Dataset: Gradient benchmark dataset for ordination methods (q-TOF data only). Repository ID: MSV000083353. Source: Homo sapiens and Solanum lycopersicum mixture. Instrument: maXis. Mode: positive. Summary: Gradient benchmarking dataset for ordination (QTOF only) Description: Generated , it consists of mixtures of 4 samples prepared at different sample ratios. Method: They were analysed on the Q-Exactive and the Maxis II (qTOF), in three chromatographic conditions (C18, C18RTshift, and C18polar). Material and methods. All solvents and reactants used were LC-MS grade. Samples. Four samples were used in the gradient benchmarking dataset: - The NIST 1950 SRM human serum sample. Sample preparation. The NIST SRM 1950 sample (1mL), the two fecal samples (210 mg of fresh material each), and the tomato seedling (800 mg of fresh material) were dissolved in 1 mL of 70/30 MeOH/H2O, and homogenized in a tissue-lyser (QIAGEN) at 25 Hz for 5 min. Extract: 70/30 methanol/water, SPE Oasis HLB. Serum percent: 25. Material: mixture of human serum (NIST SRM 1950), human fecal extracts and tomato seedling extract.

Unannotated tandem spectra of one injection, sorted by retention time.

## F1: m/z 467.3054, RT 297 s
{"masses": [131.0827, 173.1299, 177.0868, 205.1661, 225.1650, 280.1227, 281.2276, 295.1497, 365.2662, 366.2676, 381.3154, 389.2694, 399.3208, 449.2861],
 "heights": [43, 30, 28, 36, 26, 27, 30, 40, 100, 53, 45, 60, 42, 33]}

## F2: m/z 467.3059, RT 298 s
{"masses": [133.1086, 147.1166, 161.1322, 173.1363, 187.1488, 199.1511, 201.1692, 241.1916, 258.1446, 365.2645, 366.2780, 381.3131, 389.2705, 407.2765],
 "heights": [24, 32, 25, 37, 30, 25, 26, 26, 30, 100, 29, 36, 49, 64]}

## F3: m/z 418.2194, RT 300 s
{"masses": [130.0652, 131.0697, 133.1035, 197.1354, 229.1346, 230.1363, 244.1355, 253.1985, 261.1621, 273.1646, 289.1528, 290.1612, 301.1523, 381.3120],
 "heights": [100, 12, 6, 5, 41, 4, 5, 6, 4, 9, 65, 9, 42, 5]}

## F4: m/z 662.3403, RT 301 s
{"masses": [121.0663, 122.0690, 150.0967, 176.1075, 203.1190, 204.1220, 220.1222, 323.1714, 324.1837, 325.1815, 339.2025, 341.1850, 342.1869, 343.1949],
 "heights": [73, 6, 4, 6, 34, 6, 12, 9, 6, 5, 5, 100, 25, 5]}

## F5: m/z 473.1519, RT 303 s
{"masses": [123.0472, 149.0959, 161.1344, 187.1477, 188.1507, 199.1452, 208.0638, 213.1683, 215.1030, 230.0735, 363.1462, 424.2169, 471.3038, 473.1468],
 "heights": [5, 4, 4, 4, 4, 5, 4, 4, 3, 5, 4, 4, 4, 100]}

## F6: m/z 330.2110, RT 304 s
{"masses": [109.1041, 123.0420, 145.0675, 149.0607, 157.0666, 163.0790, 186.2244, 188.1419, 188.1654, 189.0945, 189.1235, 189.1747, 328.3207, 330.2096],
 "heights": [3, 7, 4, 5, 3, 3, 22, 4, 19, 3, 3, 6, 100, 7]}

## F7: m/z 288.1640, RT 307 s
{"masses": [84.0818, 112.0776, 131.0526, 133.1010, 135.0455, 136.0475, 138.0920, 139.0946, 152.1101, 153.1154, 161.0522, 162.0588, 175.0794, 288.1605],
 "heights": [2, 2, 3, 3, 100, 11, 29, 3, 3, 2, 2, 3, 3, 20]}

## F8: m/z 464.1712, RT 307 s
{"masses": [201.0807, 256.1231, 257.1319, 258.1394, 268.1270, 270.1398, 271.1456, 282.1393, 296.1560, 297.1597, 332.2583, 333.2592, 386.1871, 464.1646],
 "heights": [12, 26, 13, 13, 20, 86, 11, 44, 39, 17, 28, 13, 20, 100]}

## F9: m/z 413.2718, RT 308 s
{"masses": [107.0885, 133.1049, 173.1338, 175.1091, 187.1475, 229.1551, 240.1835, 240.2297, 252.2324, 271.2256, 281.2293, 285.1805, 295.1969, 397.3074],
 "heights": [54, 95, 57, 43, 45, 61, 46, 45, 52, 100, 72, 78, 49, 70]}

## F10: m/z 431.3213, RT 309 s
{"masses": [147.1189, 157.1034, 159.1177, 161.1339, 171.1197, 173.1347, 175.1131, 253.1960, 254.1980, 255.2086, 271.2072, 272.2084, 281.2256, 289.2188],
 "heights": [16, 11, 19, 15, 14, 13, 10, 52, 11, 20, 100, 16, 13, 20]}

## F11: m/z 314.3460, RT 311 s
{"masses": [93.0686, 95.0854, 105.0376, 119.0848, 135.1164, 141.0715, 147.1187, 156.1727, 161.1328, 174.1878, 186.2216, 257.2216, 303.1831, 314.3425],
 "heights": [5, 5, 5, 3, 7, 4, 4, 4, 5, 18, 15, 8, 5, 100]}

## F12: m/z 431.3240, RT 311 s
{"masses": [105.0729, 107.0882, 133.0656, 134.0696, 157.1023, 159.1211, 171.1196, 173.0977, 187.1470, 199.1481, 253.1928, 255.2146, 271.2082, 413.3015],
 "heights": [10, 9, 100, 9, 8, 8, 10, 8, 12, 10, 10, 18, 10, 23]}

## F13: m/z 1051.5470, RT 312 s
{"masses": [127.0404, 133.0520, 145.0520, 163.0618, 271.2086, 289.2168, 290.2248, 295.1024, 325.1131, 415.3188, 416.3251, 433.3309, 434.3331, 595.3850],
 "heights": [15, 15, 53, 59, 21, 52, 14, 27, 27, 92, 25, 100, 26, 13]}

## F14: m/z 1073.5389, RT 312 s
{"masses": [127.0752, 155.0694, 159.0630, 284.1555, 291.0397],
 "heights": [74, 97, 100, 57, 55]}

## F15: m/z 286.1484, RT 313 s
{"masses": [115.0552, 116.0578, 135.0453, 136.0493, 143.0502, 144.0546, 151.1001, 159.0451, 171.0457, 172.0488, 173.0609, 201.0557, 202.0591, 286.1445],
 "heights": [22, 2, 27, 2, 22, 3, 4, 5, 21, 4, 8, 100, 14, 7]}

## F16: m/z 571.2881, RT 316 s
{"masses": [143.0444, 151.1000, 156.0770, 158.0950, 159.0938, 201.0561, 202.0607, 275.1945, 283.1188, 285.1401, 286.1451, 287.1490, 529.2463, 547.2523],
 "heights": [2, 3, 2, 2, 2, 52, 2, 2, 4, 2, 100, 21, 5, 8]}

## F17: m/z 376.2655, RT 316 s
{"masses": [125.0710, 126.0592, 208.1456, 209.1299, 218.1292, 219.1128, 275.1765, 292.2025, 293.1881, 294.1881, 302.1877, 303.1899, 305.2935, 358.2475],
 "heights": [12, 7, 13, 73, 26, 8, 31, 82, 46, 7, 100, 20, 16, 11]}

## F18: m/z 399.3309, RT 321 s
{"masses": [95.0879, 107.0848, 115.9636, 131.9800, 133.9719, 161.1391, 163.1531, 169.1039, 199.1478, 203.1882, 211.1505, 213.1646, 329.9646, 381.3281],
 "heights": [82, 91, 98, 67, 100, 71, 62, 62, 78, 69, 91, 72, 88, 75]}

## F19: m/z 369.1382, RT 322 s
{"masses": [117.0348, 136.0530, 145.0300, 146.0325, 149.0612, 151.0757, 161.0607, 177.0558, 178.0593, 219.0639, 221.0588, 225.0945, 253.0883, 285.1143],
 "heights": [10, 7, 75, 8, 9, 7, 19, 100, 13, 7, 7, 12, 27, 21]}

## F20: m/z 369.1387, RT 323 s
{"masses": [117.0344, 136.0532, 137.0602, 145.0293, 146.0358, 149.0604, 151.0770, 161.0612, 177.0556, 178.0595, 221.0607, 225.0908, 253.0863, 285.1111],
 "heights": [12, 5, 5, 73, 9, 11, 5, 20, 100, 10, 8, 9, 21, 14]}

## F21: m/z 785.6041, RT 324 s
{"masses": [135.1177, 147.1204, 215.1837, 247.1682, 321.2523, 339.2683, 340.2758, 357.2802, 358.2801, 375.2945, 391.1134, 392.1209, 415.2828, 416.2837],
 "heights": [5, 9, 7, 9, 6, 20, 12, 100, 33, 7, 35, 13, 57, 15]}

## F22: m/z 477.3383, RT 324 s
{"masses": [95.0866, 133.1036, 141.0678, 142.0764, 149.0964, 165.0919, 203.1482, 227.1834, 413.2344, 417.3114, 431.2495, 474.3292, 475.3004, 477.3313],
 "heights": [7, 6, 100, 7, 5, 11, 4, 5, 6, 19, 6, 5, 15, 75]}

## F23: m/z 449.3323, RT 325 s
{"masses": [107.0899, 133.0988, 147.1181, 151.0759, 159.1183, 161.1351, 162.1396, 163.1140, 191.1082, 250.1428, 255.2119, 256.2180, 273.2218, 274.2270],
 "heights": [7, 8, 17, 14, 18, 57, 10, 9, 7, 9, 42, 11, 100, 17]}

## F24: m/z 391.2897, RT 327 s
{"masses": [145.1021, 147.1181, 149.1330, 159.1172, 199.1491, 201.1647, 213.1644, 215.1803, 227.1804, 245.1541, 309.2576, 310.2609, 337.2523, 355.2625],
 "heights": [60, 20, 19, 13, 31, 25, 24, 26, 14, 12, 100, 22, 20, 45]}

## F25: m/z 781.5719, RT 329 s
{"masses": [309.2586, 310.2558, 337.2543, 338.2523, 355.2628, 356.2655, 373.2741, 374.2768, 389.2206, 391.2787, 392.2778, 393.2608, 394.2538, 413.2648],
 "heights": [64, 17, 24, 5, 100, 17, 86, 28, 8, 17, 5, 32, 4, 14]}

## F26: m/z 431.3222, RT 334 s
{"masses": [143.0869, 145.1035, 161.1333, 169.1048, 171.1194, 197.1321, 225.1646, 251.1787, 269.1958, 287.2009, 377.2818, 395.2946, 396.3010, 413.3032],
 "heights": [25, 24, 22, 24, 32, 23, 26, 34, 26, 30, 29, 100, 24, 28]}

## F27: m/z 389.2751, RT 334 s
{"masses": [119.0848, 145.1027, 147.1180, 159.1168, 161.1323, 197.1315, 199.1503, 211.1470, 213.1655, 307.2425, 325.2536, 326.2560, 335.2378, 353.2459],
 "heights": [20, 43, 77, 21, 21, 20, 40, 23, 36, 26, 100, 17, 21, 24]}

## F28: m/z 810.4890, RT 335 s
{"masses": [178.0856, 196.0973, 197.0972, 201.1655, 202.1672, 205.1959, 247.1689, 301.2157, 354.1175, 355.1157, 372.1291, 375.2467, 377.2653, 439.3684],
 "heights": [17, 36, 6, 8, 6, 16, 11, 5, 100, 12, 33, 8, 11, 5]}

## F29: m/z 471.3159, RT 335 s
{"masses": [121.0969, 165.0989, 173.1318, 178.0492, 184.0761, 185.0833, 187.1491, 196.0586, 333.2439, 411.2567, 427.2049, 433.2313, 435.2711, 445.2248],
 "heights": [23, 46, 31, 37, 55, 24, 46, 51, 32, 75, 47, 58, 49, 100]}

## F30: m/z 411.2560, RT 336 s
{"masses": [95.0791, 143.0845, 147.1133, 157.1019, 159.1208, 167.0948, 175.1126, 183.1202, 196.1221, 197.1348, 223.1533, 335.1982, 395.2950, 411.2506],
 "heights": [5, 7, 7, 7, 5, 8, 6, 13, 5, 10, 5, 6, 14, 100]}

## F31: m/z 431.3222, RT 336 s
{"masses": [109.1039, 133.0662, 143.0886, 145.1022, 169.1048, 185.1315, 197.1338, 225.1660, 251.1789, 269.1911, 287.2021, 360.1229, 377.2845, 395.2949],
 "heights": [32, 42, 25, 36, 31, 21, 26, 28, 34, 40, 44, 24, 30, 100]}

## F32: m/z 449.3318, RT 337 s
{"masses": [115.0760, 123.0824, 137.0610, 159.1198, 173.1344, 175.1503, 177.1662, 189.1642, 281.2279, 287.2046, 299.2357, 305.2126, 306.2165, 317.2470],
 "heights": [12, 14, 16, 11, 15, 14, 13, 27, 17, 23, 22, 100, 18, 47]}

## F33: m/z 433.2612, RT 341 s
{"masses": [91.0548, 107.0877, 119.0864, 120.0924, 135.0815, 136.0845, 159.1157, 161.1307, 289.2167, 331.2238, 332.2295, 355.2345, 373.2323, 375.2477],
 "heights": [15, 19, 46, 18, 39, 15, 15, 26, 25, 100, 13, 15, 26, 20]}

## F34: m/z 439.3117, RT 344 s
{"masses": [95.0833, 121.1033, 133.1052, 135.1176, 149.0987, 169.1008, 187.1561, 207.1813, 280.2627, 281.2679, 297.1660, 379.2834, 437.1871, 437.2859],
 "heights": [3, 3, 2, 3, 3, 2, 3, 2, 100, 18, 2, 7, 3, 14]}

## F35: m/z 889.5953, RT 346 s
{"masses": [183.1385, 277.1936, 295.2083, 313.2150, 319.1889, 331.2280, 332.2282, 409.2732, 410.2774, 427.2844, 428.2888, 445.2940, 446.2981, 447.3017],
 "heights": [3, 3, 5, 5, 2, 27, 7, 6, 2, 23, 6, 100, 28, 6]}

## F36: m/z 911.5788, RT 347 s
{"masses": [213.0789, 331.2264, 373.2178, 433.2489, 434.2594, 437.1971, 445.2916, 446.3023, 467.2049, 467.2762, 468.2796, 469.2837, 485.2867, 486.2885],
 "heights": [5, 8, 4, 9, 4, 7, 7, 5, 5, 100, 31, 10, 46, 12]}

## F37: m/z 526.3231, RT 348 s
{"masses": [145.1023, 147.1194, 149.1347, 199.1499, 201.1651, 213.1658, 215.1790, 245.1538, 309.2580, 310.2623, 319.2411, 337.2545, 355.2621, 356.2657],
 "heights": [23, 7, 15, 12, 13, 6, 11, 8, 100, 20, 9, 17, 38, 12]}

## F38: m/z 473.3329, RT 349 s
{"masses": [135.1150, 139.0525, 163.1528, 173.1318, 177.1645, 178.1710, 186.0757, 187.1484, 189.1668, 196.0607, 219.1337, 233.1539, 234.1606, 471.3059],
 "heights": [21, 22, 13, 11, 100, 23, 16, 33, 29, 23, 15, 25, 14, 11]}

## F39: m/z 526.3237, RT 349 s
{"masses": [145.1020, 149.1336, 199.1483, 201.1646, 213.1629, 215.1803, 227.1809, 245.1541, 309.2571, 310.2617, 319.2410, 337.2534, 355.2629, 356.2663],
 "heights": [33, 13, 16, 12, 11, 12, 8, 9, 100, 24, 8, 17, 39, 10]}

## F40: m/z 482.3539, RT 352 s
{"masses": [86.0626, 95.0887, 98.0625, 121.1049, 124.0785, 135.1192, 149.0989, 165.0934, 189.1250, 199.1530, 322.2735, 323.2770, 324.2846, 480.2686],
 "heights": [4, 5, 4, 6, 9, 4, 14, 4, 5, 4, 100, 30, 5, 4]}

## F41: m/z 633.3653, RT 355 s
{"masses": [85.0298, 107.0850, 122.0287, 130.0857, 144.1028, 145.1035, 148.0972, 153.0431, 159.1159, 164.0388, 171.1153, 183.0658, 274.1106, 633.3568],
 "heights": [11, 5, 5, 8, 21, 6, 6, 6, 10, 9, 5, 7, 16, 100]}

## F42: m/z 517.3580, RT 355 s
{"masses": [141.0655, 177.0915, 184.0742, 185.0766, 252.2680, 264.2690, 375.2408, 431.2446, 449.2574, 467.2725, 487.3763, 488.3697, 514.3513, 515.3700],
 "heights": [3, 4, 100, 8, 8, 16, 3, 6, 13, 4, 26, 10, 3, 14]}

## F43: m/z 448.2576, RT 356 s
{"masses": [116.0721, 129.0724, 131.0863, 132.0124, 133.1037, 145.1015, 146.0280, 159.1190, 185.1363, 192.0328, 388.2347, 389.2325, 402.2451, 448.2511],
 "heights": [25, 12, 18, 100, 14, 13, 13, 14, 12, 14, 26, 13, 35, 18]}

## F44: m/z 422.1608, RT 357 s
{"masses": [201.0834, 241.1125, 242.1089, 255.1184, 256.1255, 257.1295, 270.1402, 271.1423, 282.1358, 284.1551, 285.1581, 342.1578, 344.1754, 405.3213],
 "heights": [7, 4, 7, 3, 10, 7, 100, 17, 3, 25, 6, 10, 12, 4]}

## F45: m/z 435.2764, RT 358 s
{"masses": [116.0181, 125.0997, 169.0966, 237.2267, 295.1429, 296.1529, 309.1624, 321.1654, 333.2422, 357.2402, 375.2484, 376.2506, 433.2530, 435.2722],
 "heights": [10, 4, 4, 6, 8, 4, 5, 5, 14, 5, 31, 8, 13, 100]}

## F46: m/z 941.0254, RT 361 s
{"masses": [129.1019, 187.1077, 188.1100, 209.0910, 228.1322, 268.1615, 298.1407, 300.1643, 316.1463, 422.1537, 486.2550, 505.1773, 592.2617, 833.4541],
 "heights": [18, 100, 10, 20, 5, 6, 7, 5, 4, 4, 4, 4, 4, 4]}

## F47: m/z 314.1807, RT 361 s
{"masses": [103.0547, 104.0599, 128.0600, 129.0710, 131.0503, 132.0555, 135.0428, 138.0928, 139.0946, 161.0606, 162.0579, 171.0832, 177.0792, 187.0807],
 "heights": [44, 8, 4, 5, 100, 9, 6, 28, 6, 26, 5, 5, 4, 8]}

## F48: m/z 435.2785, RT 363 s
{"masses": [121.1022, 147.0449, 147.1206, 295.1468, 309.1685, 333.2445, 334.2415, 357.2408, 357.2716, 375.2507, 413.2364, 414.2428, 431.2437, 432.2438],
 "heights": [25, 50, 37, 41, 34, 100, 37, 60, 35, 75, 34, 22, 22, 33]}

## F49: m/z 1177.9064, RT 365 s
{"masses": [215.1811, 339.2681, 340.2714, 357.2783, 358.2818, 359.2843, 375.2887, 376.2921, 393.2997, 767.5805, 768.5825, 785.5902, 786.5930, 787.5983],
 "heights": [1, 6, 2, 100, 25, 3, 16, 4, 1, 2, 1, 9, 4, 1]}

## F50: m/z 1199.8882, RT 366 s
{"masses": [415.2809, 416.2846, 417.2881, 433.2908, 434.2947, 807.5715, 808.5750, 809.5780],
 "heights": [100, 24, 3, 10, 2, 9, 5, 1]}

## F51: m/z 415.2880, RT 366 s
{"masses": [107.0887, 119.0865, 133.1023, 135.1176, 147.1194, 201.1654, 215.1808, 221.1559, 247.1689, 261.1848, 357.2770, 358.2848, 413.2665, 415.2826],
 "heights": [7, 8, 8, 10, 9, 7, 7, 8, 10, 7, 15, 7, 12, 100]}

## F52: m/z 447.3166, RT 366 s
{"masses": [133.1017, 145.1028, 159.1182, 173.1335, 187.1485, 241.1956, 279.2104, 297.2219, 315.2313, 316.2354, 333.2394, 411.2880, 429.2984, 430.3024],
 "heights": [28, 21, 21, 33, 42, 17, 35, 52, 100, 23, 22, 71, 78, 23]}

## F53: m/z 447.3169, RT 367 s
{"masses": [133.1030, 145.1022, 159.1189, 173.1332, 187.1495, 279.2118, 297.2216, 315.2320, 316.2355, 333.2413, 411.2883, 412.2931, 429.2990, 430.3028],
 "heights": [47, 27, 25, 49, 49, 28, 58, 100, 21, 19, 75, 26, 71, 22]}

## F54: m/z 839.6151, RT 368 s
{"masses": [297.2155, 311.2561, 315.2319, 333.2426, 377.2640, 411.2879, 429.2982, 447.3090, 448.2502, 448.3118, 449.3136, 485.3216, 487.3349, 488.3466],
 "heights": [4, 4, 17, 5, 18, 7, 20, 100, 3, 42, 6, 3, 11, 4]}

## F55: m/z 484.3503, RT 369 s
{"masses": [110.0602, 135.1172, 147.1175, 187.1501, 192.1035, 201.1658, 211.1494, 215.1797, 229.1609, 321.2604, 339.2668, 340.2736, 448.3185, 449.3244],
 "heights": [30, 35, 26, 28, 100, 32, 24, 46, 33, 50, 96, 27, 97, 24]}

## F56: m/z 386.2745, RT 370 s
{"masses": [107.0874, 121.1028, 135.1179, 136.0433, 148.0408, 149.1337, 166.0502, 174.0547, 192.0665, 214.0848, 218.0807, 226.2499, 233.2261, 368.2577],
 "heights": [24, 19, 54, 19, 40, 43, 52, 71, 100, 20, 19, 19, 49, 64]}

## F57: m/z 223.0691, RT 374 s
{"masses": [120.0222, 135.0412, 151.0287, 152.9634, 164.9546, 169.0359, 171.0128, 189.0453, 191.0063, 196.9798, 207.0333, 208.0356, 209.0124, 210.0173],
 "heights": [12, 15, 30, 11, 15, 48, 17, 11, 78, 14, 63, 20, 100, 18]}

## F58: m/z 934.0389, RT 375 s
{"masses": [171.1116, 187.1080, 188.1133, 209.0871, 290.0791, 387.1295, 472.2255, 473.2342, 494.3365, 499.2818, 500.2138, 501.2218, 613.3069, 684.3457],
 "heights": [15, 100, 13, 17, 26, 28, 17, 13, 11, 19, 48, 19, 31, 18]}

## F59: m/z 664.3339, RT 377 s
{"masses": [191.1088, 215.1072, 243.1387, 267.1751, 268.1787, 285.1837, 286.1880, 303.1942, 331.1901, 332.1935, 333.1991, 334.1427, 335.2204, 337.2344],
 "heights": [8, 9, 9, 20, 9, 100, 39, 16, 76, 27, 16, 18, 10, 21]}

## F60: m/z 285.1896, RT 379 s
{"masses": [169.0638, 169.1057, 173.0623, 183.0807, 184.0809, 197.0976, 200.0835, 201.0932, 215.1086, 216.1136, 225.1266, 229.1217, 243.1425, 267.1735],
 "heights": [16, 14, 35, 19, 11, 37, 19, 13, 100, 18, 20, 12, 19, 15]}

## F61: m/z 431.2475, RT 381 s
{"masses": [85.0280, 107.0878, 123.1189, 148.1163, 159.1205, 161.0952, 161.1339, 168.1044, 195.1347, 255.2104, 329.2102, 330.2074, 353.2115, 371.2206],
 "heights": [18, 23, 18, 17, 21, 15, 16, 16, 30, 14, 100, 17, 30, 16]}

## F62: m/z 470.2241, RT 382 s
{"masses": [161.0632, 163.0389, 175.0746, 187.0733, 189.0915, 196.0629, 201.0919, 205.0468, 215.0684, 229.1244, 229.1601, 257.1541, 258.1591, 285.1522],
 "heights": [20, 25, 23, 12, 33, 23, 28, 9, 13, 14, 13, 100, 20, 11]}

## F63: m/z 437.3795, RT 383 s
{"masses": [158.0913, 159.1144, 189.1627, 268.2671, 295.1474, 299.2598, 339.2179, 375.2560, 384.3249, 385.3251, 401.3528, 402.3546, 419.3686, 435.2681],
 "heights": [13, 10, 11, 13, 22, 73, 10, 9, 32, 12, 48, 12, 10, 100]}

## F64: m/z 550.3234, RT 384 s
{"masses": [158.0250, 225.1616, 337.1994, 340.2710, 397.2917, 492.3130, 493.3101, 507.2827, 514.2869, 532.3006, 533.3030, 534.3116, 547.3491, 548.2729],
 "heights": [7, 5, 5, 5, 5, 10, 7, 6, 13, 100, 43, 6, 6, 7]}

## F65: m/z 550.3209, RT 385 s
{"masses": [184.0750, 229.1560, 236.0908, 321.2567, 339.2669, 397.2668, 492.3054, 493.3099, 504.2831, 530.2540, 532.3021, 533.3077, 534.3102, 548.2665],
 "heights": [11, 8, 4, 4, 3, 6, 12, 4, 4, 4, 100, 35, 9, 11]}

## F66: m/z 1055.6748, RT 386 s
{"masses": [236.0919, 321.2576, 339.2687, 340.2698, 492.3094, 493.3126, 494.3159, 510.3197, 511.3222, 512.3288, 528.3309, 529.3345, 530.3368],
 "heights": [1, 2, 8, 2, 100, 30, 5, 29, 9, 2, 26, 9, 1]}

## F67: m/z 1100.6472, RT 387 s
{"masses": [155.0116, 313.2745, 314.2789, 339.2683, 393.2385, 492.3096, 493.3124, 494.3122, 510.3210, 511.3282, 528.3268, 537.2791, 555.2902, 572.2950],
 "heights": [7, 98, 17, 10, 7, 100, 35, 6, 23, 10, 9, 7, 12, 14]}

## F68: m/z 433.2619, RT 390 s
{"masses": [107.0859, 133.1046, 135.1133, 187.1488, 264.2684, 271.2089, 329.2044, 330.2156, 331.2279, 355.2283, 356.2213, 373.2280, 431.2370, 433.2555],
 "heights": [10, 6, 6, 5, 7, 6, 11, 6, 24, 6, 6, 5, 37, 100]}

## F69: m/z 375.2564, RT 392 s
{"masses": [105.0703, 130.0659, 131.0697, 145.0301, 149.0964, 150.1004, 189.1242, 190.1683, 222.1173, 236.1375, 251.1534, 252.1560, 284.2957, 375.2513],
 "heights": [6, 17, 8, 5, 41, 8, 7, 5, 6, 5, 100, 15, 6, 15]}

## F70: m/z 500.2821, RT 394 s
{"masses": [120.9682, 133.1009, 195.0046, 313.2751, 337.2714, 338.2734, 339.2778, 361.2746, 377.2578, 439.2226, 457.2292, 458.2330, 473.1911, 474.1997],
 "heights": [8, 9, 30, 6, 60, 10, 9, 18, 9, 17, 100, 29, 16, 10]}

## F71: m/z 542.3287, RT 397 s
{"masses": [86.0983, 104.1081, 105.1118, 146.9829, 184.0742, 337.2066, 337.2738, 338.2768, 439.2217, 473.1989, 483.2474, 484.2508, 485.2547, 502.3258],
 "heights": [2, 27, 2, 21, 8, 2, 15, 3, 3, 3, 100, 25, 3, 2]}

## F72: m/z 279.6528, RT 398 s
{"masses": [104.1083, 112.9923, 124.9998, 136.9328, 149.0131, 154.9426, 162.9482, 172.9528, 180.9571, 184.0746, 190.9622, 198.9696, 216.9793, 228.9793],
 "heights": [28, 14, 20, 19, 13, 11, 13, 24, 12, 100, 45, 20, 50, 13]}

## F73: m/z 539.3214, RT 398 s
{"masses": [86.0968, 104.1080, 146.9825, 184.0751, 240.0992, 337.2046, 337.2732, 439.2178, 473.1948, 483.2465, 484.2511, 502.2629, 502.3285, 503.3315],
 "heights": [2, 30, 17, 4, 3, 6, 16, 2, 6, 100, 8, 2, 8, 3]}

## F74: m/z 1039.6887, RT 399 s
{"masses": [104.1079, 184.0741, 185.0771, 502.3272, 503.3329, 520.3378, 521.3415, 522.3440, 534.3537],
 "heights": [14, 26, 1, 6, 2, 100, 26, 5, 1]}

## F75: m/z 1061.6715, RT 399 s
{"masses": [104.1078, 105.1118, 184.0749, 483.2471, 484.2507, 502.3284, 520.3361, 521.3425, 526.3270, 534.3524, 542.3199, 543.3231, 544.3354, 545.3364],
 "heights": [49, 3, 24, 42, 12, 2, 42, 9, 2, 5, 100, 25, 34, 6]}

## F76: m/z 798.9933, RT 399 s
{"masses": [104.1076, 146.9819, 184.0740, 240.1015, 337.2778, 473.1938, 483.2467, 484.2498, 502.3289, 503.3346, 520.3420, 539.3184, 542.3198, 558.2819],
 "heights": [100, 9, 38, 9, 10, 10, 47, 9, 21, 7, 18, 10, 29, 10]}

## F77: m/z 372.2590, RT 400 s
{"masses": [85.0303, 93.0704, 103.0567, 123.0441, 129.0691, 131.0505, 133.0638, 137.0249, 149.0598, 163.0754, 173.0584, 175.0741, 299.1685, 372.2564],
 "heights": [28, 14, 15, 100, 11, 59, 12, 19, 41, 18, 18, 18, 15, 13]}

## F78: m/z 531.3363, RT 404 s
{"masses": [107.0928, 121.1005, 131.0874, 177.0798, 190.9634, 197.1668, 267.1273, 293.1744, 321.2613, 495.3074, 513.3154, 514.3268, 529.3354],
 "heights": [14, 15, 15, 12, 13, 13, 18, 13, 12, 26, 100, 30, 19]}

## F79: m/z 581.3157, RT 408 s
{"masses": [95.0854, 98.9860, 109.1000, 121.1005, 135.1187, 149.1343, 155.0119, 240.0996, 265.2565, 266.2611, 317.0645, 339.2930, 340.2914, 579.3995],
 "heights": [5, 20, 8, 8, 12, 5, 100, 4, 11, 6, 5, 37, 7, 5]}

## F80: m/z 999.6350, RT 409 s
{"masses": [187.1488, 189.1613, 191.1793, 201.1654, 203.1794, 235.1339, 391.3012, 419.2953, 435.2859, 437.3023, 438.3069, 453.2973, 455.3134, 481.2935],
 "heights": [46, 24, 35, 53, 34, 65, 38, 26, 36, 100, 42, 29, 30, 49]}

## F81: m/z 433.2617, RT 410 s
{"masses": [135.1194, 145.1027, 147.1165, 159.1136, 165.0958, 175.1471, 253.1959, 271.2025, 273.2299, 331.2235, 332.2309, 355.2258, 373.2271, 374.2401],
 "heights": [19, 15, 17, 13, 18, 12, 16, 23, 13, 100, 17, 65, 86, 16]}

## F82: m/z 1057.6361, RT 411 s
{"masses": [104.1089, 155.0675, 184.0772, 365.1943, 392.2907, 496.3053, 496.3427, 518.3184, 519.3182, 541.3109],
 "heights": [43, 47, 100, 27, 25, 38, 53, 79, 23, 42]}

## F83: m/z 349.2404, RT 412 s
{"masses": [83.0884, 95.0858, 98.9752, 116.9852, 122.0571, 134.9959, 157.0288, 200.0171, 207.1279, 287.1665, 289.2134, 291.1621, 305.1761, 349.2368],
 "heights": [5, 5, 12, 9, 5, 5, 5, 5, 5, 6, 22, 6, 10, 100]}

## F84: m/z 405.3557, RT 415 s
{"masses": [106.0659, 119.0864, 122.0623, 150.0906, 162.0920, 164.1436, 165.0956, 177.0956, 217.1948, 370.3088, 371.3082, 372.3221, 387.3344, 388.3429],
 "heights": [5, 5, 6, 5, 6, 6, 7, 8, 7, 100, 25, 8, 15, 5]}

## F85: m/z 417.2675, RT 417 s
{"masses": [113.0617, 125.0225, 161.1324, 168.9362, 242.1122, 254.1089, 269.1324, 296.1540, 315.2282, 316.2325, 324.1502, 339.2258, 357.2407, 399.2451],
 "heights": [20, 25, 13, 11, 12, 14, 12, 18, 100, 27, 23, 26, 15, 13]}

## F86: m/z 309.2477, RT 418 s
{"masses": [79.0548, 81.0706, 91.0552, 93.0706, 95.0863, 96.0904, 105.0696, 107.0865, 109.1009, 119.0863, 121.1018, 131.0862, 133.1025, 135.1174],
 "heights": [15, 19, 47, 56, 100, 19, 26, 38, 38, 26, 19, 7, 20, 19]}

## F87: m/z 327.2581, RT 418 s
{"masses": [79.0540, 81.0719, 91.0545, 93.0708, 95.0863, 105.0706, 107.0863, 108.0900, 109.1020, 119.0860, 121.1012, 133.1030, 135.1175, 147.1179],
 "heights": [20, 15, 53, 59, 100, 39, 69, 10, 45, 20, 33, 14, 23, 11]}

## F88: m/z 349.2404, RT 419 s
{"masses": [98.9747, 109.1034, 116.9889, 134.9991, 153.0091, 235.1275, 265.1436, 267.1487, 268.1626, 283.1599, 305.1823, 306.1854, 308.1600, 323.1890],
 "heights": [100, 33, 82, 74, 31, 16, 35, 25, 20, 23, 17, 24, 29, 23]}

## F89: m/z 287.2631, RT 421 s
{"masses": [81.0720, 91.0556, 93.0705, 95.0859, 105.0715, 107.0858, 109.1012, 121.1005, 123.1173, 135.1183, 136.9320, 154.9406, 172.9512, 190.9663],
 "heights": [17, 9, 28, 100, 14, 27, 42, 49, 8, 30, 9, 10, 16, 17]}

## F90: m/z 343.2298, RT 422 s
{"masses": [95.0721, 105.0355, 149.0301, 163.1197, 179.0842, 195.0818, 218.1286, 223.0768, 240.2328, 251.0709, 284.2882, 285.2855, 298.3170, 317.1640],
 "heights": [23, 30, 21, 21, 36, 37, 19, 100, 27, 30, 43, 22, 29, 20]}

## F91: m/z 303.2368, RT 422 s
{"masses": [91.0554, 105.0691, 109.1019, 119.0848, 121.1024, 133.1009, 145.1040, 149.1348, 159.1171, 161.1324, 189.1639, 212.2393, 213.2430, 229.1944],
 "heights": [77, 29, 16, 19, 30, 30, 17, 16, 36, 15, 20, 100, 26, 22]}
